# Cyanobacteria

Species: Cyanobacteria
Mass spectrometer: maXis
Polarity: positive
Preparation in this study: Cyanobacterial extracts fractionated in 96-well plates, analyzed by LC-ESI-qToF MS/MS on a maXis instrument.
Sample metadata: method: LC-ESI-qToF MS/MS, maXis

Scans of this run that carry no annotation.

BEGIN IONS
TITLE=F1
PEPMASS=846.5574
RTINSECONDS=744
144.923 33
226.955 100
301.220 29
312.283 31
420.907 30
500.929 37
547.479 31
578.506 30
589.500 36
634.889 31
640.904 33
646.430 37
762.796 31
777.555 31
783.652 30
784.767 30
811.455 35
823.581 29
842.796 31
843.700 87
844.604 51
844.700 53
END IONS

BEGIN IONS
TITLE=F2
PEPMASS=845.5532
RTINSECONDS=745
139.145 19
158.968 40
160.974 23
226.951 60
264.172 24
310.281 24
362.927 28
400.066 20
430.917 25
452.313 20
498.899 33
587.467 24
589.470 26
619.486 23
711.104 24
841.491 21
841.628 34
841.678 86
842.685 42
843.554 27
843.614 29
843.696 100
END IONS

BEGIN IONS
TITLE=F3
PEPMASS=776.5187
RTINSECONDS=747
158.965 56
170.855 26
226.949 100
227.959 28
264.127 27
270.311 27
294.942 33
296.990 28
306.256 30
310.155 28
362.928 41
373.856 28
430.921 59
466.247 33
495.324 26
519.335 28
523.361 28
640.189 30
645.431 36
772.852 39
774.616 31
774.877 41
END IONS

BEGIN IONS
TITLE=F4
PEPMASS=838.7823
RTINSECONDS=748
90.980 11
158.963 28
207.958 8
226.949 100
230.921 8
292.973 8
309.291 8
362.927 40
430.910 25
432.921 8
498.896 12
499.904 8
530.537 8
566.890 31
568.880 9
583.256 9
634.866 17
702.859 62
703.857 8
705.163 8
757.001 8
770.859 21
END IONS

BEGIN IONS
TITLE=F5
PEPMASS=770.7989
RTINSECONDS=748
101.025 8
158.964 27
221.073 7
226.951 100
227.951 14
228.960 10
242.287 7
263.126 7
294.934 23
306.918 8
352.890 9
362.928 29
363.928 9
430.913 51
431.913 10
464.885 7
498.904 64
566.888 32
633.132 8
634.876 14
702.882 24
767.631 8
END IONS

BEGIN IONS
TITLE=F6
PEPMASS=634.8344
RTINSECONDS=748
158.965 44
183.222 9
218.927 9
226.951 100
255.287 9
272.970 10
294.941 13
295.240 9
362.924 99
363.931 18
379.189 15
424.748 9
430.914 98
431.922 12
482.523 9
498.895 13
499.909 9
569.307 8
631.440 15
632.554 9
632.627 9
633.308 10
END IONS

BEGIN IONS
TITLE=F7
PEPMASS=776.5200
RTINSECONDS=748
84.951 28
214.154 25
219.095 24
226.950 100
270.317 26
272.192 25
293.208 25
307.158 32
313.268 44
362.921 41
423.236 27
432.908 36
497.312 55
522.304 25
597.008 30
598.423 24
644.425 52
673.439 26
702.863 35
761.492 28
772.980 29
774.891 54
END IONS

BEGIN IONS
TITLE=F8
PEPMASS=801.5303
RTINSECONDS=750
158.963 22
226.952 100
237.154 11
265.967 11
270.973 11
294.942 11
352.899 10
420.817 12
430.915 71
449.281 11
498.900 14
534.543 12
549.336 12
566.891 14
595.794 11
650.879 10
664.500 11
702.879 11
744.635 10
775.191 11
798.745 19
799.736 12
END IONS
